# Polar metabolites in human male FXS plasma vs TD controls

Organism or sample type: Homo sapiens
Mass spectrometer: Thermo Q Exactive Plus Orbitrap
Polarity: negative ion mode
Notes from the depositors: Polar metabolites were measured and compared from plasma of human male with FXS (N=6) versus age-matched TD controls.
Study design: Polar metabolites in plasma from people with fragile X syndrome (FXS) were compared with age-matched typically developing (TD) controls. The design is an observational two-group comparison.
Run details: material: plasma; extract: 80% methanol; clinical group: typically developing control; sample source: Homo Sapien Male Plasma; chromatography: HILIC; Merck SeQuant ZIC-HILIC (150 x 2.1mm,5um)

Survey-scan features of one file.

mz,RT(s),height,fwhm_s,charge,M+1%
123.030,40,7.7e4,10,-,-
189.041,40,7.6e4,13,-,-
123.901,41,6.8e4,61,-,-
212.057,43,9.1e4,45,-,-
217.073,44,1.1e5,16,-,-
119.043,44,1.0e5,6,-,-
190.062,44,1.0e5,26,-,-
197.082,44,9.0e4,30,-,-
192.077,44,8.1e4,17,-,-
220.084,44,7.4e4,3,-,-
167.045,44,7.0e4,10,-,-
124.059,44,6.4e4,12,-,-
148.039,47,7.4e4,39,-,-
144.044,47,6.4e4,16,-,-
152.038,48,7.6e4,10,-,-
129.031,50,1.3e5,77,-,-
139.003,51,1.0e5,56,-,-
94.040,51,7.8e4,13,-,-
123.066,51,6.9e4,7,-,-
76.003,53,2.9e5,14,-,-
115.014,53,8.6e4,13,-,-
134.972,53,8.2e4,29,-,-
154.061,53,8.0e4,17,-,-
119.043,54,1.1e5,10,-,-
115.029,54,1.1e5,17,-,-
106.043,54,7.7e4,7,-,-
215.093,54,7.0e4,26,-,-
203.057,56,1.2e5,56,-,-
104.024,56,9.8e4,19,-,-
136.039,56,9.6e4,72,-,-
73.016,56,9.2e4,26,-,-
162.041,56,7.4e4,13,-,-
106.048,56,7.2e4,14,-,-
149.054,56,6.7e4,13,-,-
76.987,56,6.7e4,10,-,-
138.055,56,6.5e4,12,-,-
207.088,56,6.4e4,7,-,-
79.029,57,1.1e5,16,-,-
84.019,57,1.0e5,13,-,-
137.046,57,9.6e4,9,-,-
154.983,57,8.1e4,16,-,-
170.081,57,7.4e4,17,-,-
216.052,57,6.5e4,13,-,-
218.104,58,6.7e4,17,-,-
90.026,60,7.7e4,17,-,-
178.073,60,7.4e4,22,-,-
94.992,64,1.1e5,64,-,-
106.036,73,9.9e4,13,-,-
144.019,73,9.6e4,13,-,-
187.098,73,7.9e4,42,-,-
121.059,73,6.7e4,14,-,-
218.104,74,8.6e4,9,-,-
187.081,74,6.7e4,12,-,-
139.974,76,9.8e4,9,-,-
216.052,76,6.7e4,6,-,-
174.961,77,7.0e4,39,-,-
152.038,77,6.5e4,13,-,-
118.926,79,6.5e4,9,-,-
143.070,80,8.4e4,25,-,-
103.998,80,7.5e4,39,-,-
140.071,80,6.9e4,51,-,-
139.003,83,8.5e4,27,-,-
189.041,85,9.0e4,39,-,-
178.061,86,1.5e5,40,-,-
172.070,86,1.2e5,26,-,-
137.071,86,1.0e5,36,-,-
190.061,86,1.0e5,39,-,-
131.043,86,9.6e4,32,-,-
165.066,86,9.1e4,27,-,-
174.041,86,8.4e4,17,-,-
122.054,86,8.3e4,22,-,-
187.098,86,7.0e4,7,-,-
99.044,87,7.8e4,48,-,-
170.081,87,6.9e4,17,-,-
137.023,90,8.5e4,25,-,-
203.093,92,2.4e5,30,-,-
147.030,92,2.1e5,20,-,-
101.060,92,1.6e5,95,-,-
201.089,92,1.5e5,20,-,-
117.045,92,1.4e5,14,-,-
205.073,92,1.4e5,43,-,-
178.072,92,1.2e5,29,-,-
121.059,92,1.1e5,20,-,-
218.068,92,1.1e5,33,-,-
132.039,92,1.1e5,25,-,-
106.043,92,9.2e4,14,-,-
164.057,92,9.1e4,6,-,-
215.093,92,8.9e4,26,-,-
135.038,92,8.3e4,14,-,-
150.041,92,8.1e4,12,-,-
167.045,92,6.7e4,12,-,-
152.034,93,8.0e4,23,-,-
157.086,93,7.9e4,79,-,-
153.066,93,6.9e4,14,-,-
154.050,93,6.6e4,27,-,-
110.035,95,7.0e5,17,-,-
108.019,95,6.7e5,29,-,-
138.030,95,2.8e5,32,-,-
100.998,95,2.3e5,6,-,-
97.003,95,2.0e5,10,-,-
